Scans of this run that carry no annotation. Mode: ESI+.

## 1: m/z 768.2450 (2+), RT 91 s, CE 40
x: 127.0390 ab: 40, x: 245.0511 ab: 42, x: 300.9380 ab: 26, x: 300.9802 ab: 100, x: 305.0718 ab: 30, x: 354.1075 ab: 44
x: 435.1318 ab: 38, x: 516.1549 ab: 24, x: 709.4063 ab: 34, x: 1466.1184 ab: 20

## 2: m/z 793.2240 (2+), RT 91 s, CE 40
x: 115.8891 ab: 7, x: 214.4727 ab: 7, x: 214.6598 ab: 100, x: 300.9686 ab: 23, x: 371.5153 ab: 7, x: 446.3694 ab: 8

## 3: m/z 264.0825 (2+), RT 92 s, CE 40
x: 85.0289 ab: 10, x: 118.0864 ab: 23, x: 119.0901 ab: 19, x: 122.0714 ab: 100, x: 144.0478 ab: 29, x: 146.0923 ab: 8
x: 155.0188 ab: 8, x: 174.0452 ab: 8, x: 183.0502 ab: 10, x: 245.0508 ab: 14

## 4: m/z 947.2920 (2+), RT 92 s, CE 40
x: 144.8692 ab: 14, x: 214.9719 ab: 77, x: 214.9984 ab: 100, x: 300.9512 ab: 33, x: 316.2329 ab: 15, x: 558.5463 ab: 13

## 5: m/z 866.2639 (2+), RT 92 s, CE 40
x: 122.0717 ab: 12, x: 127.6614 ab: 12, x: 232.7434 ab: 12, x: 300.9346 ab: 29, x: 300.9759 ab: 100, x: 482.6907 ab: 13
x: 571.9789 ab: 16, x: 710.6417 ab: 33, x: 710.7601 ab: 13

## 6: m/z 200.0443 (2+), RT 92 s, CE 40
x: 85.0289 ab: 34, x: 98.9758 ab: 43, x: 110.9755 ab: 27, x: 140.0465 ab: 28, x: 141.0502 ab: 100, x: 146.0230 ab: 24
x: 156.0738 ab: 28, x: 164.1070 ab: 39, x: 170.9964 ab: 33, x: 214.2073 ab: 33

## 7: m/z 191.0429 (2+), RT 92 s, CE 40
x: 62.0608 ab: 59, x: 84.0449 ab: 41, x: 98.9758 ab: 31, x: 114.9844 ab: 20, x: 119.0181 ab: 20, x: 128.0708 ab: 33
x: 130.9791 ab: 35, x: 146.0231 ab: 28, x: 148.0757 ab: 100, x: 174.0762 ab: 39

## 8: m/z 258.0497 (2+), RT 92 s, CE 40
x: 60.0815 ab: 4, x: 85.0290 ab: 3, x: 86.0969 ab: 12, x: 97.0289 ab: 2, x: 104.1072 ab: 100, x: 124.9999 ab: 21
x: 184.0735 ab: 13

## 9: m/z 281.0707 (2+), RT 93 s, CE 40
x: 69.0341 ab: 35, x: 85.0289 ab: 100, x: 97.0288 ab: 47, x: 127.0391 ab: 66, x: 145.0496 ab: 36, x: 191.0388 ab: 64
x: 200.0449 ab: 58, x: 236.9905 ab: 40, x: 238.9858 ab: 40, x: 279.0016 ab: 67

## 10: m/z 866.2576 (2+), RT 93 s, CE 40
x: 186.9693 ab: 21, x: 216.5537 ab: 69, x: 216.5805 ab: 100, x: 299.8502 ab: 19, x: 300.9716 ab: 54, x: 313.4730 ab: 19
x: 973.7441 ab: 21, x: 1048.7965 ab: 21, x: 1142.4640 ab: 21, x: 1515.9647 ab: 20

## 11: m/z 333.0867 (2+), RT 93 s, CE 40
x: 85.0288 ab: 8, x: 97.0288 ab: 10, x: 123.0552 ab: 13, x: 136.0618 ab: 15, x: 236.0445 ab: 17, x: 242.0552 ab: 16
x: 252.0578 ab: 14, x: 263.0609 ab: 8, x: 300.9836 ab: 9, x: 333.0835 ab: 100

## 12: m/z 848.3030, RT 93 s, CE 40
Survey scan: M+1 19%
x: 85.0290 ab: 41, x: 145.0491 ab: 43, x: 182.0813 ab: 52, x: 300.9315 ab: 53, x: 300.9824 ab: 100, x: 439.5283 ab: 30
x: 709.7783 ab: 39

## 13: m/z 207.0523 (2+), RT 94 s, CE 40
x: 85.0289 ab: 46, x: 98.9757 ab: 59, x: 110.9756 ab: 39, x: 146.0232 ab: 37, x: 147.0440 ab: 100, x: 161.0596 ab: 45
x: 164.0708 ab: 59, x: 170.9965 ab: 56, x: 175.0391 ab: 43, x: 189.0549 ab: 43

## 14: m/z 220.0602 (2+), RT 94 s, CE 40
x: 58.0658 ab: 90, x: 72.9378 ab: 70, x: 85.0289 ab: 80, x: 90.9482 ab: 56, x: 98.9759 ab: 79, x: 170.9963 ab: 75
x: 182.0334 ab: 66, x: 191.0388 ab: 54, x: 191.9715 ab: 100, x: 205.9515 ab: 63

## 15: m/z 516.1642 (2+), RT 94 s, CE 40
x: 85.0289 ab: 71, x: 127.0391 ab: 63, x: 145.0495 ab: 36, x: 213.3394 ab: 49, x: 245.0506 ab: 100, x: 264.0763 ab: 90
x: 305.0709 ab: 34, x: 345.1026 ab: 45, x: 354.1078 ab: 83, x: 435.1356 ab: 34

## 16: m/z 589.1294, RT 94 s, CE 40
x: 132.9584 ab: 37, x: 170.9967 ab: 35, x: 186.9689 ab: 33, x: 198.9688 ab: 34, x: 201.0083 ab: 31, x: 234.9908 ab: 31
x: 261.0286 ab: 35, x: 277.0004 ab: 100, x: 307.0114 ab: 32, x: 423.0807 ab: 68

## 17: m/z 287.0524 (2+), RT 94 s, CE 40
x: 69.0342 ab: 30, x: 85.0289 ab: 62, x: 97.0288 ab: 31, x: 98.9757 ab: 31, x: 127.0392 ab: 35, x: 197.0211 ab: 30
x: 206.0260 ab: 100, x: 213.4223 ab: 36, x: 213.4485 ab: 62, x: 287.0544 ab: 80

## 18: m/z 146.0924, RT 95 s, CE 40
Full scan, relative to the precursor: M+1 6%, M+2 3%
x: 52.5750 ab: 15, x: 62.4221 ab: 29, x: 62.7848 ab: 13, x: 91.0547 ab: 21, x: 106.4651 ab: 16, x: 119.0492 ab: 100

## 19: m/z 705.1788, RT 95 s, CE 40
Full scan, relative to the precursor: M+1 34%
x: 64.0412 ab: 6, x: 122.9667 ab: 7, x: 300.9654 ab: 18, x: 363.0698 ab: 14, x: 381.0831 ab: 9, x: 385.9450 ab: 7
x: 543.1328 ab: 18, x: 676.6346 ab: 7, x: 705.1851 ab: 100

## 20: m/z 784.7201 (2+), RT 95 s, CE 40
x: 125.0000 ab: 16, x: 163.0598 ab: 6, x: 184.0735 ab: 100, x: 185.0773 ab: 10, x: 216.1743 ab: 15, x: 216.2004 ab: 30
x: 300.9512 ab: 8, x: 300.9837 ab: 6, x: 819.9907 ab: 6, x: 874.1983 ab: 5

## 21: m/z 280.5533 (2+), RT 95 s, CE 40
x: 69.0342 ab: 38, x: 85.0289 ab: 100, x: 97.0288 ab: 43, x: 127.0390 ab: 69, x: 145.0495 ab: 40, x: 186.9691 ab: 26
x: 198.9689 ab: 27, x: 234.9904 ab: 35, x: 277.0004 ab: 59, x: 279.0010 ab: 42

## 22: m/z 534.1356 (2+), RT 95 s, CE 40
x: 85.0290 ab: 100, x: 97.0288 ab: 29, x: 127.0393 ab: 82, x: 145.0497 ab: 61, x: 163.0603 ab: 28, x: 279.0013 ab: 59
x: 280.0020 ab: 42, x: 280.9969 ab: 71, x: 362.5994 ab: 39, x: 401.0384 ab: 25

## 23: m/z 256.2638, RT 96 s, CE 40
x: 57.0343 ab: 4, x: 57.0708 ab: 3, x: 85.0289 ab: 3, x: 88.0763 ab: 4, x: 124.0395 ab: 100, x: 125.0428 ab: 4
x: 133.0497 ab: 5, x: 140.0682 ab: 34, x: 155.0814 ab: 6, x: 256.2634 ab: 38

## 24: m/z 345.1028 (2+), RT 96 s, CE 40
x: 69.0341 ab: 37, x: 85.0289 ab: 64, x: 97.0287 ab: 39, x: 127.0391 ab: 59, x: 155.0191 ab: 41, x: 174.0450 ab: 32
x: 183.0505 ab: 36, x: 245.0506 ab: 75, x: 255.0711 ab: 46, x: 264.0765 ab: 100

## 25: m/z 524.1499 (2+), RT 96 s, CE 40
x: 136.0757 ab: 36, x: 165.0547 ab: 31, x: 182.0336 ab: 46, x: 182.0813 ab: 59, x: 191.0389 ab: 62, x: 272.0652 ab: 73
x: 353.0916 ab: 52, x: 362.0968 ab: 37, x: 443.1230 ab: 100, x: 524.1495 ab: 36

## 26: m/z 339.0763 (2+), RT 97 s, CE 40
x: 176.9693 ab: 30, x: 182.0330 ab: 22, x: 188.9695 ab: 28, x: 191.0388 ab: 27, x: 217.5834 ab: 23, x: 218.9802 ab: 11
x: 236.9905 ab: 10, x: 272.0652 ab: 100, x: 272.5679 ab: 21, x: 279.0018 ab: 42

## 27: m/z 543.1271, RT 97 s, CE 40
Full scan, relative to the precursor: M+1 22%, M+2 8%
x: 110.9758 ab: 1, x: 215.0620 ab: 1, x: 215.0880 ab: 6, x: 219.0190 ab: 1, x: 261.0287 ab: 2, x: 300.9721 ab: 2
x: 321.0499 ab: 1, x: 363.0684 ab: 2, x: 381.0792 ab: 12, x: 543.1320 ab: 100

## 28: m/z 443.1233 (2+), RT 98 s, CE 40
x: 85.0289 ab: 8, x: 182.0336 ab: 23, x: 191.0389 ab: 34, x: 200.0445 ab: 11, x: 261.0282 ab: 9, x: 272.0652 ab: 100
x: 272.5671 ab: 16, x: 281.0708 ab: 13, x: 362.0968 ab: 30, x: 443.1239 ab: 11

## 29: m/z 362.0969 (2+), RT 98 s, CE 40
x: 85.0290 ab: 35, x: 127.0392 ab: 23, x: 158.9967 ab: 20, x: 182.0337 ab: 19, x: 191.0390 ab: 44, x: 200.0443 ab: 31
x: 272.0656 ab: 40, x: 281.0708 ab: 100, x: 281.5727 ab: 21, x: 362.0970 ab: 18

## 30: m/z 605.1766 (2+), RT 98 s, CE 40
x: 85.0288 ab: 8, x: 182.0339 ab: 24, x: 191.0389 ab: 27, x: 200.0452 ab: 8, x: 263.0601 ab: 9, x: 272.0652 ab: 27
x: 300.9426 ab: 8, x: 300.9857 ab: 7, x: 353.0916 ab: 100, x: 353.5931 ab: 21

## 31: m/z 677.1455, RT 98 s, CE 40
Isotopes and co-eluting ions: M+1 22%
x: 98.9757 ab: 53, x: 158.9954 ab: 50, x: 170.9971 ab: 74, x: 191.0386 ab: 57, x: 201.0072 ab: 75, x: 219.0187 ab: 48
x: 261.0294 ab: 100, x: 300.9697 ab: 68, x: 321.0501 ab: 79, x: 423.0825 ab: 88

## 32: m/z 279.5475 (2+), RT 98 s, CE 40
x: 69.0342 ab: 40, x: 85.0290 ab: 100, x: 97.0289 ab: 43, x: 127.0392 ab: 79, x: 132.9584 ab: 36, x: 145.0496 ab: 37
x: 149.0235 ab: 39, x: 234.9911 ab: 40, x: 236.9906 ab: 64, x: 277.0005 ab: 96

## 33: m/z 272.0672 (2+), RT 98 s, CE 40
x: 98.9757 ab: 20, x: 158.9965 ab: 21, x: 170.9967 ab: 18, x: 182.0337 ab: 53, x: 191.0390 ab: 100, x: 200.0443 ab: 35
x: 201.0072 ab: 18, x: 219.0179 ab: 18, x: 263.0601 ab: 20, x: 272.0652 ab: 94

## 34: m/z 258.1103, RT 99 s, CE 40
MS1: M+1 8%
x: 85.0289 ab: 11, x: 86.0969 ab: 15, x: 97.0288 ab: 7, x: 104.1073 ab: 100, x: 124.9999 ab: 25, x: 177.0233 ab: 8
x: 184.0734 ab: 12, x: 214.1147 ab: 8, x: 232.9968 ab: 8, x: 258.1101 ab: 45

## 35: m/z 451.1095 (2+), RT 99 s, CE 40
x: 69.0342 ab: 32, x: 85.0289 ab: 100, x: 97.0288 ab: 35, x: 127.0390 ab: 93, x: 145.0495 ab: 77, x: 186.9687 ab: 42
x: 277.0003 ab: 90, x: 280.0517 ab: 42, x: 337.0214 ab: 40, x: 397.0429 ab: 48

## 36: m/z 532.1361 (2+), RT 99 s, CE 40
x: 85.0289 ab: 74, x: 97.0288 ab: 27, x: 127.0391 ab: 66, x: 145.0496 ab: 64, x: 163.0601 ab: 27, x: 186.9690 ab: 33
x: 198.9693 ab: 29, x: 277.0005 ab: 100, x: 337.0222 ab: 39, x: 397.0425 ab: 50

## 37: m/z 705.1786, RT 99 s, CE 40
x: 61.9470 ab: 13, x: 164.0233 ab: 12, x: 181.1154 ab: 12, x: 215.8354 ab: 12, x: 300.9607 ab: 100, x: 374.8940 ab: 18
x: 395.3807 ab: 18, x: 705.1860 ab: 92

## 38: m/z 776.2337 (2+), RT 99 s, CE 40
x: 117.1531 ab: 23, x: 184.0733 ab: 54, x: 211.4839 ab: 24, x: 300.9380 ab: 37, x: 300.9785 ab: 100, x: 425.5522 ab: 26
x: 478.5860 ab: 27, x: 524.1436 ab: 26, x: 711.2805 ab: 42, x: 714.5403 ab: 24

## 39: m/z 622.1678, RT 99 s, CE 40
x: 72.0813 ab: 50, x: 85.0286 ab: 75, x: 118.0858 ab: 46, x: 145.0498 ab: 42, x: 163.0604 ab: 51, x: 300.9460 ab: 100
x: 300.9861 ab: 65, x: 326.1296 ab: 37, x: 368.2231 ab: 40, x: 572.7083 ab: 37

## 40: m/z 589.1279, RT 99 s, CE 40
x: 170.9969 ab: 39, x: 182.9963 ab: 37, x: 186.9686 ab: 43, x: 198.9700 ab: 37, x: 201.0066 ab: 40, x: 217.1337 ab: 63
x: 261.0282 ab: 56, x: 276.9996 ab: 80, x: 321.0493 ab: 54, x: 423.0803 ab: 100

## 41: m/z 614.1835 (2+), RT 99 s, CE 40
x: 127.0395 ab: 18, x: 145.0491 ab: 19, x: 214.2359 ab: 100, x: 214.2618 ab: 77, x: 272.0659 ab: 47, x: 300.9516 ab: 33
x: 362.0955 ab: 33, x: 443.1239 ab: 32, x: 520.6423 ab: 13, x: 749.1891 ab: 14

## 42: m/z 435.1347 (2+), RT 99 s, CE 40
x: 85.0289 ab: 50, x: 97.0288 ab: 26, x: 127.0391 ab: 34, x: 155.0190 ab: 19, x: 183.0505 ab: 19, x: 245.0506 ab: 58
x: 264.0766 ab: 100, x: 264.5782 ab: 30, x: 273.0827 ab: 27, x: 305.0712 ab: 23

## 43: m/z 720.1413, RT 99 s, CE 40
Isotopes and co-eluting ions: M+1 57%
x: 55.0759 ab: 32, x: 64.9346 ab: 32, x: 136.9787 ab: 31, x: 237.8830 ab: 36, x: 275.9934 ab: 41, x: 300.9640 ab: 100
x: 385.2478 ab: 37, x: 396.2608 ab: 36, x: 497.0919 ab: 35

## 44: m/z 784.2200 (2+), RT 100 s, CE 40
x: 124.9999 ab: 19, x: 184.0735 ab: 100, x: 185.0769 ab: 7, x: 206.2535 ab: 5, x: 214.9760 ab: 61, x: 300.9523 ab: 14
x: 482.0706 ab: 5, x: 576.5980 ab: 5, x: 874.8841 ab: 5, x: 1042.6901 ab: 5

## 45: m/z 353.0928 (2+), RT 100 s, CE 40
x: 85.0288 ab: 15, x: 97.0289 ab: 14, x: 170.9963 ab: 12, x: 182.0336 ab: 39, x: 191.0389 ab: 41, x: 201.0073 ab: 12
x: 263.0604 ab: 27, x: 272.0653 ab: 100, x: 272.5670 ab: 17, x: 353.0916 ab: 94

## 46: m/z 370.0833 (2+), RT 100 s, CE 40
x: 69.0343 ab: 30, x: 85.0289 ab: 100, x: 97.0288 ab: 31, x: 127.0392 ab: 65, x: 145.0498 ab: 52, x: 174.9691 ab: 23
x: 198.9686 ab: 24, x: 234.9902 ab: 26, x: 277.0011 ab: 65, x: 397.0423 ab: 31

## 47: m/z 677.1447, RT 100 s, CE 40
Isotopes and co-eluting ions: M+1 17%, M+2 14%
x: 98.9754 ab: 46, x: 170.9971 ab: 42, x: 201.0082 ab: 59, x: 219.0181 ab: 37, x: 261.0284 ab: 69, x: 279.0384 ab: 41
x: 300.9371 ab: 35, x: 300.9783 ab: 100, x: 321.0490 ab: 39, x: 423.0830 ab: 67

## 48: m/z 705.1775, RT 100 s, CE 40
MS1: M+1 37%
x: 88.8814 ab: 11, x: 216.2341 ab: 33, x: 216.2597 ab: 100, x: 283.7234 ab: 13, x: 300.9717 ab: 35, x: 705.1867 ab: 67

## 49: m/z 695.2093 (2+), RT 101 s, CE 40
x: 215.6324 ab: 85, x: 215.6591 ab: 100, x: 300.9379 ab: 20, x: 300.9709 ab: 34, x: 368.1629 ab: 19, x: 621.9095 ab: 18

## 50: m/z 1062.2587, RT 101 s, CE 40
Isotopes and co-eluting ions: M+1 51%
x: 174.9730 ab: 34, x: 204.8673 ab: 27, x: 300.9698 ab: 100, x: 655.4241 ab: 29

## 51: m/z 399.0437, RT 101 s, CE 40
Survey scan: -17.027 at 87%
x: 134.9588 ab: 14, x: 176.9700 ab: 18, x: 188.9691 ab: 26, x: 200.9700 ab: 11, x: 218.9800 ab: 23, x: 236.9900 ab: 39
x: 279.0014 ab: 100, x: 280.0015 ab: 17, x: 300.9556 ab: 27, x: 309.0114 ab: 16

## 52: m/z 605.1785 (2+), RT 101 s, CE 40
x: 97.0288 ab: 7, x: 182.0345 ab: 22, x: 191.0390 ab: 24, x: 213.4369 ab: 8, x: 213.4577 ab: 100, x: 263.0624 ab: 7
x: 272.0661 ab: 25, x: 300.9605 ab: 28, x: 353.0915 ab: 69, x: 353.5929 ab: 14

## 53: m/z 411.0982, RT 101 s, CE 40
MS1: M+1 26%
x: 143.0192 ab: 21, x: 155.0182 ab: 17, x: 167.0198 ab: 15, x: 173.0293 ab: 13, x: 185.0293 ab: 26, x: 197.0303 ab: 12
x: 227.0407 ab: 12, x: 245.0509 ab: 100, x: 275.0607 ab: 16, x: 365.0923 ab: 15

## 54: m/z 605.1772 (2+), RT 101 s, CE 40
x: 182.0340 ab: 19, x: 191.0396 ab: 15, x: 263.0609 ab: 9, x: 272.0656 ab: 19, x: 300.9358 ab: 17, x: 300.9789 ab: 38
x: 353.0914 ab: 100, x: 353.5938 ab: 15, x: 710.3207 ab: 10, x: 710.4345 ab: 11

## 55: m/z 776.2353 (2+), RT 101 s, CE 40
x: 184.0737 ab: 7, x: 213.6621 ab: 100, x: 300.9802 ab: 18, x: 305.4069 ab: 5, x: 346.5913 ab: 6, x: 421.4139 ab: 5
x: 461.6017 ab: 5, x: 524.1515 ab: 10, x: 870.2637 ab: 6

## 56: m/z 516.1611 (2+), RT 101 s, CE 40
x: 85.0289 ab: 55, x: 127.0391 ab: 61, x: 145.0497 ab: 41, x: 219.7514 ab: 27, x: 245.0507 ab: 100, x: 264.0766 ab: 61
x: 305.0700 ab: 33, x: 354.1084 ab: 69, x: 354.6089 ab: 25, x: 435.1342 ab: 30

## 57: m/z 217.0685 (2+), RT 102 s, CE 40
x: 132.9584 ab: 40, x: 138.9945 ab: 34, x: 144.9582 ab: 49, x: 158.9741 ab: 88, x: 170.9138 ab: 38, x: 176.9846 ab: 26
x: 186.9685 ab: 52, x: 188.9247 ab: 58, x: 202.9646 ab: 43, x: 217.0688 ab: 100

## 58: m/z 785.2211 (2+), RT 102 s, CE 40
x: 124.9998 ab: 15, x: 184.0734 ab: 100, x: 185.0765 ab: 8, x: 186.7841 ab: 6, x: 213.7443 ab: 26, x: 213.7702 ab: 76
x: 300.9580 ab: 23, x: 1000.4973 ab: 8, x: 1215.2339 ab: 6, x: 1303.7980 ab: 6

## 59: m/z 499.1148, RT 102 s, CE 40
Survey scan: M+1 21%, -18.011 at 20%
x: 143.0195 ab: 39, x: 155.0192 ab: 49, x: 167.0190 ab: 24, x: 173.0289 ab: 28, x: 185.0305 ab: 30, x: 217.0192 ab: 50
x: 245.0501 ab: 100, x: 300.9570 ab: 83, x: 319.0498 ab: 30, x: 337.0618 ab: 31

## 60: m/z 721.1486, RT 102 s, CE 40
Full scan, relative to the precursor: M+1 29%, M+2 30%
x: 56.0327 ab: 55, x: 267.0208 ab: 45, x: 276.9959 ab: 52, x: 295.2263 ab: 51, x: 300.9373 ab: 70, x: 300.9859 ab: 100
x: 335.4120 ab: 45

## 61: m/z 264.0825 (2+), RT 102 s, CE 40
x: 85.0289 ab: 19, x: 97.0288 ab: 13, x: 118.0865 ab: 14, x: 119.0900 ab: 11, x: 122.0714 ab: 100, x: 127.0391 ab: 15
x: 144.0478 ab: 27, x: 174.0452 ab: 14, x: 183.0501 ab: 20, x: 245.0508 ab: 34

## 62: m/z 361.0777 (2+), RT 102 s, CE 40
x: 69.0341 ab: 34, x: 85.0289 ab: 100, x: 97.0290 ab: 36, x: 127.0391 ab: 76, x: 145.0495 ab: 55, x: 191.0387 ab: 35
x: 214.9799 ab: 29, x: 272.0647 ab: 31, x: 277.0000 ab: 39, x: 281.0710 ab: 80

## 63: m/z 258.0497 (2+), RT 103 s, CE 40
x: 85.0289 ab: 13, x: 86.0970 ab: 11, x: 97.0287 ab: 9, x: 104.1074 ab: 100, x: 125.0000 ab: 18, x: 177.0233 ab: 11
x: 184.0735 ab: 14, x: 190.9868 ab: 7, x: 200.0444 ab: 8, x: 232.9969 ab: 8

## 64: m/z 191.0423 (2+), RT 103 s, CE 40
x: 114.9843 ab: 35, x: 130.9791 ab: 61, x: 145.9666 ab: 22, x: 148.0757 ab: 100, x: 148.9899 ab: 24, x: 158.9743 ab: 22
x: 162.9686 ab: 22, x: 176.9838 ab: 27, x: 176.9982 ab: 21, x: 177.9565 ab: 36

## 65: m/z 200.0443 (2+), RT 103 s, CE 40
x: 85.0290 ab: 15, x: 96.0529 ab: 16, x: 98.9758 ab: 17, x: 110.9757 ab: 11, x: 124.0475 ab: 17, x: 140.0468 ab: 31
x: 141.0501 ab: 100, x: 156.0735 ab: 32, x: 170.9964 ab: 16, x: 189.0070 ab: 10

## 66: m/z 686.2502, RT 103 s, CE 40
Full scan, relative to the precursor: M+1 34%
x: 84.8981 ab: 36, x: 95.8799 ab: 38, x: 136.0759 ab: 74, x: 165.0544 ab: 47, x: 166.9935 ab: 38, x: 182.0821 ab: 100
x: 262.2057 ab: 39, x: 300.9514 ab: 83, x: 490.8439 ab: 38, x: 668.6475 ab: 49

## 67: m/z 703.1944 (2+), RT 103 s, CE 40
x: 138.4044 ab: 13, x: 217.2139 ab: 100, x: 300.9632 ab: 30, x: 392.3070 ab: 12, x: 1297.4060 ab: 15

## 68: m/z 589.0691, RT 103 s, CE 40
x: 98.9759 ab: 44, x: 170.9971 ab: 45, x: 182.9961 ab: 47, x: 201.0071 ab: 59, x: 215.9756 ab: 51, x: 261.0287 ab: 70
x: 276.9998 ab: 60, x: 279.0391 ab: 44, x: 321.0497 ab: 73, x: 423.0814 ab: 100

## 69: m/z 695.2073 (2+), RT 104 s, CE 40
x: 119.1341 ab: 12, x: 136.7621 ab: 11, x: 167.1684 ab: 11, x: 300.9589 ab: 100, x: 709.5106 ab: 31, x: 1107.5983 ab: 15

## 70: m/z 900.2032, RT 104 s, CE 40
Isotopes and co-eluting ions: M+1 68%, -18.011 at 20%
x: 138.8254 ab: 63, x: 300.9407 ab: 72, x: 300.9767 ab: 100, x: 303.0235 ab: 68

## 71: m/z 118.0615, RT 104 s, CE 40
x: 58.0659 ab: 100, x: 59.0738 ab: 87, x: 78.1355 ab: 50, x: 97.4872 ab: 51

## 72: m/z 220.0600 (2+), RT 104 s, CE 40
x: 55.9351 ab: 62, x: 58.0657 ab: 70, x: 72.9377 ab: 64, x: 90.9479 ab: 56, x: 116.9632 ab: 54, x: 160.0607 ab: 51
x: 177.9562 ab: 59, x: 187.9406 ab: 55, x: 191.9716 ab: 100, x: 205.9505 ab: 99

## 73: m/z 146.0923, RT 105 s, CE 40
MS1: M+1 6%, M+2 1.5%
x: 58.0482 ab: 47, x: 62.4225 ab: 100, x: 69.7257 ab: 45, x: 75.3690 ab: 40, x: 81.7547 ab: 51, x: 82.2591 ab: 40
x: 100.9241 ab: 45

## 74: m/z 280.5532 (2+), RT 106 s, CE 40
x: 69.0342 ab: 44, x: 85.0289 ab: 100, x: 97.0288 ab: 45, x: 127.0391 ab: 84, x: 145.0496 ab: 43, x: 198.9688 ab: 29
x: 234.9901 ab: 41, x: 236.9906 ab: 27, x: 277.0006 ab: 85, x: 279.0010 ab: 51

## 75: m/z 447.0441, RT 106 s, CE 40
x: 136.0618 ab: 46, x: 178.9655 ab: 11, x: 190.9644 ab: 11, x: 220.9750 ab: 10, x: 238.9852 ab: 34, x: 280.9960 ab: 100
x: 287.9590 ab: 17, x: 300.9478 ab: 11, x: 311.0077 ab: 28, x: 401.0411 ab: 18

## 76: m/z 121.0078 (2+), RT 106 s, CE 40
x: 58.9432 ab: 26, x: 75.9460 ab: 16, x: 84.9602 ab: 100, x: 88.9526 ab: 11, x: 91.9403 ab: 21, x: 92.9484 ab: 22
x: 97.0079 ab: 28, x: 102.9706 ab: 11, x: 111.0233 ab: 36, x: 217.7977 ab: 56

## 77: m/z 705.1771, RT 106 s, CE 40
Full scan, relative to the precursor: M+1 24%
x: 122.9648 ab: 22, x: 201.0092 ab: 26, x: 228.7823 ab: 22, x: 272.8869 ab: 23, x: 300.9678 ab: 52, x: 394.1880 ab: 25
x: 543.1346 ab: 26, x: 705.1855 ab: 100

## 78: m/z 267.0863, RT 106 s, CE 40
x: 122.0714 ab: 19, x: 136.0617 ab: 100, x: 147.0437 ab: 5, x: 152.0571 ab: 7, x: 153.0546 ab: 8, x: 177.0549 ab: 23
x: 182.9769 ab: 8, x: 207.0659 ab: 5, x: 253.8808 ab: 4, x: 267.0868 ab: 5

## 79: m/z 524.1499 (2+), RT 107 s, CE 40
x: 85.0290 ab: 25, x: 182.0338 ab: 45, x: 182.0814 ab: 25, x: 191.0390 ab: 67, x: 272.0652 ab: 91, x: 353.0918 ab: 77
x: 362.0971 ab: 44, x: 443.1233 ab: 100, x: 443.6238 ab: 29, x: 524.1492 ab: 37

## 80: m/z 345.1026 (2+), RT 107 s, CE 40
x: 85.0291 ab: 55, x: 97.0288 ab: 26, x: 127.0392 ab: 33, x: 145.0498 ab: 27, x: 183.0505 ab: 18, x: 218.5238 ab: 33
x: 245.0511 ab: 54, x: 255.0707 ab: 40, x: 264.0770 ab: 100, x: 264.5764 ab: 29

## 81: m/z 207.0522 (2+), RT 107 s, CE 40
x: 85.0289 ab: 30, x: 98.9758 ab: 43, x: 146.0600 ab: 59, x: 147.0441 ab: 68, x: 161.0280 ab: 26, x: 161.0600 ab: 28
x: 164.0707 ab: 100, x: 170.9965 ab: 33, x: 189.1026 ab: 45, x: 216.2059 ab: 32

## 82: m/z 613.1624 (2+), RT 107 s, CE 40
x: 127.0393 ab: 42, x: 145.0493 ab: 57, x: 221.5421 ab: 64, x: 221.5633 ab: 100, x: 277.0018 ab: 52, x: 300.9205 ab: 59
x: 300.9753 ab: 82, x: 748.5717 ab: 43, x: 992.9066 ab: 42, x: 1083.0217 ab: 46

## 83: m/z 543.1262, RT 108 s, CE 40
x: 170.9973 ab: 1, x: 182.9967 ab: 2, x: 214.1656 ab: 5, x: 214.1919 ab: 7, x: 261.0286 ab: 2, x: 300.9532 ab: 3
x: 321.0491 ab: 3, x: 381.0790 ab: 13, x: 423.0807 ab: 2, x: 543.1323 ab: 100

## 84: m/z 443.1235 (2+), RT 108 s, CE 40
x: 85.0289 ab: 10, x: 182.0336 ab: 25, x: 191.0389 ab: 35, x: 200.0443 ab: 14, x: 272.0652 ab: 100, x: 272.5669 ab: 17
x: 277.0004 ab: 24, x: 281.0716 ab: 13, x: 362.0968 ab: 33, x: 443.1232 ab: 11

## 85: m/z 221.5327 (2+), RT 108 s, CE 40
x: 58.0659 ab: 100, x: 74.0608 ab: 5, x: 90.9483 ab: 3, x: 104.1074 ab: 19, x: 116.9639 ab: 4, x: 148.0757 ab: 7
x: 160.0760 ab: 6, x: 161.9612 ab: 5, x: 207.9666 ab: 4, x: 217.0093 ab: 5

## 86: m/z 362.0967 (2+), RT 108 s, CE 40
x: 69.0340 ab: 32, x: 85.0288 ab: 87, x: 97.0287 ab: 34, x: 127.0390 ab: 62, x: 145.0493 ab: 40, x: 191.0387 ab: 56
x: 200.0441 ab: 38, x: 272.0658 ab: 41, x: 279.0007 ab: 43, x: 281.0716 ab: 100

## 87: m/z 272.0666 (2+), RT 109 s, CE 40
x: 73.0290 ab: 20, x: 85.0289 ab: 18, x: 98.9757 ab: 23, x: 158.9966 ab: 20, x: 170.9965 ab: 21, x: 182.0337 ab: 55
x: 191.0390 ab: 98, x: 200.0442 ab: 34, x: 263.0600 ab: 19, x: 272.0652 ab: 100

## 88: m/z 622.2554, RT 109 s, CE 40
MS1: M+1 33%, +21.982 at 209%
x: 72.0816 ab: 100, x: 85.0293 ab: 59, x: 118.0864 ab: 95, x: 127.0394 ab: 78, x: 163.0603 ab: 47, x: 198.9571 ab: 36
x: 300.9715 ab: 90, x: 374.2136 ab: 37

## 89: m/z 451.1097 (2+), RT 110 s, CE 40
x: 69.0342 ab: 35, x: 85.0289 ab: 100, x: 127.0391 ab: 75, x: 145.0497 ab: 58, x: 186.9691 ab: 39, x: 213.5839 ab: 75
x: 277.0002 ab: 76, x: 280.0508 ab: 31, x: 337.0212 ab: 43, x: 397.0435 ab: 43

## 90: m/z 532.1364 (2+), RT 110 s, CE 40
x: 85.0290 ab: 84, x: 97.0287 ab: 30, x: 127.0391 ab: 80, x: 145.0497 ab: 62, x: 215.2812 ab: 35, x: 215.3079 ab: 28
x: 277.0005 ab: 100, x: 280.0517 ab: 51, x: 337.0222 ab: 31, x: 397.0430 ab: 45

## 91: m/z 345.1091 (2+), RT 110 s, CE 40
x: 69.0342 ab: 22, x: 85.0290 ab: 47, x: 97.0289 ab: 25, x: 127.0393 ab: 46, x: 145.0494 ab: 21, x: 213.3316 ab: 80
x: 245.0509 ab: 69, x: 255.0727 ab: 24, x: 264.0768 ab: 100, x: 264.5777 ab: 34

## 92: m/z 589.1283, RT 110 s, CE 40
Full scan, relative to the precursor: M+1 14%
x: 98.9756 ab: 24, x: 170.9969 ab: 30, x: 201.0068 ab: 34, x: 214.9060 ab: 100, x: 219.0178 ab: 25, x: 261.0278 ab: 50
x: 276.9993 ab: 43, x: 279.0380 ab: 28, x: 321.0495 ab: 32, x: 423.0811 ab: 86

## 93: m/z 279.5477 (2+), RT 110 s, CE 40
x: 85.0290 ab: 100, x: 97.0288 ab: 42, x: 127.0391 ab: 81, x: 145.0496 ab: 38, x: 149.0234 ab: 72, x: 186.9689 ab: 42
x: 213.5253 ab: 46, x: 234.9911 ab: 42, x: 236.9904 ab: 82, x: 277.0005 ab: 92

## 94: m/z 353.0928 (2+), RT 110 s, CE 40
x: 57.0342 ab: 14, x: 85.0289 ab: 12, x: 182.0336 ab: 38, x: 191.0389 ab: 36, x: 201.0071 ab: 14, x: 219.0175 ab: 13
x: 263.0600 ab: 23, x: 272.0652 ab: 100, x: 272.5671 ab: 18, x: 353.0916 ab: 91

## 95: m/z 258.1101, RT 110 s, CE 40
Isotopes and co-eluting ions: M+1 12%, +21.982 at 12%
x: 55.9352 ab: 9, x: 84.0813 ab: 9, x: 86.0969 ab: 16, x: 104.1074 ab: 100, x: 125.0001 ab: 23, x: 129.1026 ab: 13
x: 140.0680 ab: 10, x: 141.0721 ab: 11, x: 184.0735 ab: 13, x: 258.1108 ab: 44

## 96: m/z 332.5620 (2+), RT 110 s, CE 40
x: 97.0289 ab: 26, x: 108.0812 ab: 36, x: 123.0555 ab: 95, x: 124.0395 ab: 26, x: 136.0618 ab: 100, x: 152.0706 ab: 53
x: 170.0812 ab: 27, x: 215.0199 ab: 22, x: 314.1235 ab: 18, x: 428.0371 ab: 17

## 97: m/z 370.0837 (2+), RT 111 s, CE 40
x: 69.0341 ab: 32, x: 85.0289 ab: 100, x: 97.0287 ab: 31, x: 127.0389 ab: 63, x: 145.0496 ab: 51, x: 174.9690 ab: 27
x: 186.9693 ab: 29, x: 198.9694 ab: 26, x: 216.2607 ab: 67, x: 277.0004 ab: 57

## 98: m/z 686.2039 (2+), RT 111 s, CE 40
x: 136.0760 ab: 21, x: 182.0336 ab: 21, x: 182.0820 ab: 31, x: 191.0397 ab: 26, x: 221.5434 ab: 24, x: 221.5638 ab: 24
x: 272.0652 ab: 26, x: 300.9652 ab: 47, x: 353.0912 ab: 100, x: 353.5898 ab: 19

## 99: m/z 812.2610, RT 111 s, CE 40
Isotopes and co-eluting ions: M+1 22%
x: 214.9652 ab: 100, x: 300.9515 ab: 21, x: 300.9871 ab: 13, x: 559.7533 ab: 9, x: 595.6708 ab: 8

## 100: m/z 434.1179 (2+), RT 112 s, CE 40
x: 85.0289 ab: 27, x: 127.0392 ab: 24, x: 182.0338 ab: 33, x: 191.0389 ab: 46, x: 214.2683 ab: 100, x: 264.0775 ab: 26
x: 272.0652 ab: 49, x: 300.9622 ab: 30, x: 353.0919 ab: 78, x: 434.1167 ab: 59

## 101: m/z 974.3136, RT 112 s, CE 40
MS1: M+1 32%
x: 69.2098 ab: 6, x: 76.0590 ab: 5, x: 203.5290 ab: 5, x: 213.5144 ab: 100, x: 300.9670 ab: 26, x: 318.5721 ab: 6

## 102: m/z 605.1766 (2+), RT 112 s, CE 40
x: 146.0229 ab: 9, x: 182.0339 ab: 17, x: 191.0392 ab: 22, x: 191.5407 ab: 7, x: 214.4770 ab: 58, x: 263.0599 ab: 13
x: 272.0649 ab: 17, x: 300.9738 ab: 13, x: 353.0916 ab: 100, x: 353.5950 ab: 21

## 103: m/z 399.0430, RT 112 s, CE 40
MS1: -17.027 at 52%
x: 134.9587 ab: 17, x: 146.9582 ab: 14, x: 176.9702 ab: 22, x: 188.9685 ab: 29, x: 200.9693 ab: 19, x: 218.9805 ab: 15
x: 236.9895 ab: 33, x: 279.0013 ab: 100, x: 300.9725 ab: 24, x: 309.0115 ab: 15

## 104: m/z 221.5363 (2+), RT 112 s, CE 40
x: 58.0658 ab: 100, x: 59.0692 ab: 3, x: 74.0607 ab: 5, x: 104.1074 ab: 18, x: 148.0758 ab: 6, x: 160.0758 ab: 7
x: 161.9604 ab: 6, x: 204.0872 ab: 3, x: 207.9682 ab: 3, x: 216.3010 ab: 6

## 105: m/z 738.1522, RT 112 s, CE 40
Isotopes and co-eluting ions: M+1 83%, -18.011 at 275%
x: 91.9057 ab: 10, x: 216.9574 ab: 100, x: 300.9721 ab: 23, x: 622.4788 ab: 12, x: 631.8961 ab: 13

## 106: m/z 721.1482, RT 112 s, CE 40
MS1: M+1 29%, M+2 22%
x: 186.9691 ab: 28, x: 198.9709 ab: 26, x: 210.9696 ab: 23, x: 219.7521 ab: 100, x: 234.9912 ab: 43, x: 276.9983 ab: 89
x: 300.9488 ab: 24, x: 337.0209 ab: 22, x: 397.0450 ab: 25, x: 500.2635 ab: 23

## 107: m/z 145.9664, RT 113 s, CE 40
x: 62.3808 ab: 100, x: 65.8678 ab: 89, x: 66.2309 ab: 75, x: 71.2552 ab: 84, x: 84.6932 ab: 77, x: 125.3132 ab: 77
x: 131.9343 ab: 89, x: 140.8825 ab: 82

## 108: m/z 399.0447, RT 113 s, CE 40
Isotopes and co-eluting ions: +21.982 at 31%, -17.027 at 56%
x: 134.9590 ab: 14, x: 176.9690 ab: 24, x: 188.9693 ab: 28, x: 200.9702 ab: 10, x: 218.9808 ab: 15, x: 236.9907 ab: 30
x: 279.0013 ab: 100, x: 280.0027 ab: 11, x: 309.0116 ab: 14, x: 339.0227 ab: 13

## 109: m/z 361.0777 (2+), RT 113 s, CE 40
x: 69.0341 ab: 44, x: 85.0289 ab: 100, x: 97.0288 ab: 36, x: 127.0390 ab: 95, x: 145.0494 ab: 61, x: 215.3891 ab: 26
x: 234.9901 ab: 30, x: 277.0005 ab: 77, x: 281.0717 ab: 52, x: 337.0210 ab: 30

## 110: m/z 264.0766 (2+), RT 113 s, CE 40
x: 85.0288 ab: 14, x: 118.0865 ab: 63, x: 119.0901 ab: 51, x: 122.0715 ab: 100, x: 144.0477 ab: 29, x: 146.0926 ab: 19
x: 147.0964 ab: 18, x: 183.0503 ab: 16, x: 214.9917 ab: 17, x: 245.0509 ab: 22

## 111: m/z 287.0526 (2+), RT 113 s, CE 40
x: 62.4580 ab: 9, x: 81.0341 ab: 11, x: 85.0290 ab: 16, x: 97.0290 ab: 9, x: 98.9761 ab: 10, x: 127.0392 ab: 12
x: 197.0216 ab: 12, x: 206.0262 ab: 25, x: 287.0533 ab: 100, x: 300.9554 ab: 21

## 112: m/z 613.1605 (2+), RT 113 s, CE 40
x: 88.5072 ab: 11, x: 90.8358 ab: 11, x: 106.7349 ab: 12, x: 123.5414 ab: 11, x: 214.6555 ab: 100, x: 214.6816 ab: 51
x: 300.9713 ab: 37, x: 355.1237 ab: 11, x: 393.2078 ab: 12, x: 397.0462 ab: 12

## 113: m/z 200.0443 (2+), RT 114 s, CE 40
x: 85.0290 ab: 10, x: 96.0529 ab: 16, x: 98.9757 ab: 13, x: 124.0476 ab: 16, x: 140.0467 ab: 30, x: 141.0502 ab: 100
x: 156.0737 ab: 30, x: 164.1073 ab: 18, x: 170.9965 ab: 13, x: 183.9122 ab: 9

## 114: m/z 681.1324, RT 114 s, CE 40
x: 52.9519 ab: 30, x: 194.7723 ab: 32, x: 234.9901 ab: 51, x: 269.2422 ab: 30, x: 277.0003 ab: 49, x: 300.9455 ab: 100
x: 300.9865 ab: 45

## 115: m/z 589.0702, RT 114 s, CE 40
x: 170.9970 ab: 32, x: 198.9697 ab: 24, x: 201.0080 ab: 30, x: 217.1891 ab: 70, x: 234.9900 ab: 26, x: 261.0279 ab: 41
x: 277.0008 ab: 65, x: 307.0110 ab: 30, x: 321.0487 ab: 30, x: 423.0803 ab: 100

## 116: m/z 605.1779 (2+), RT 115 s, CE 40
x: 182.0342 ab: 10, x: 191.0385 ab: 15, x: 200.0444 ab: 13, x: 214.1816 ab: 100, x: 214.2060 ab: 10, x: 258.3249 ab: 8
x: 272.0669 ab: 12, x: 300.9528 ab: 25, x: 353.0918 ab: 76, x: 353.5936 ab: 22

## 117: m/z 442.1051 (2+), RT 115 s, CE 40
x: 85.0290 ab: 46, x: 127.0392 ab: 32, x: 145.0490 ab: 24, x: 191.0388 ab: 27, x: 198.9691 ab: 24, x: 234.9902 ab: 26
x: 272.0653 ab: 100, x: 276.0039 ab: 42, x: 277.0009 ab: 93, x: 362.0974 ab: 38

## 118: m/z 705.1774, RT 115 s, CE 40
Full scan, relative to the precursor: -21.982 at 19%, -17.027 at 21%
x: 199.9672 ab: 28, x: 220.0896 ab: 24, x: 300.9623 ab: 100, x: 601.1588 ab: 26, x: 604.9485 ab: 25, x: 705.1832 ab: 71

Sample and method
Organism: Triticum aestivum
Mass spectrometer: Thermo Q Exactive HF-X Orbitrap
Method: positive polarity, C18
Material: grain
Strain: Zhengmai 7698
Extract: 80% methanol
Sample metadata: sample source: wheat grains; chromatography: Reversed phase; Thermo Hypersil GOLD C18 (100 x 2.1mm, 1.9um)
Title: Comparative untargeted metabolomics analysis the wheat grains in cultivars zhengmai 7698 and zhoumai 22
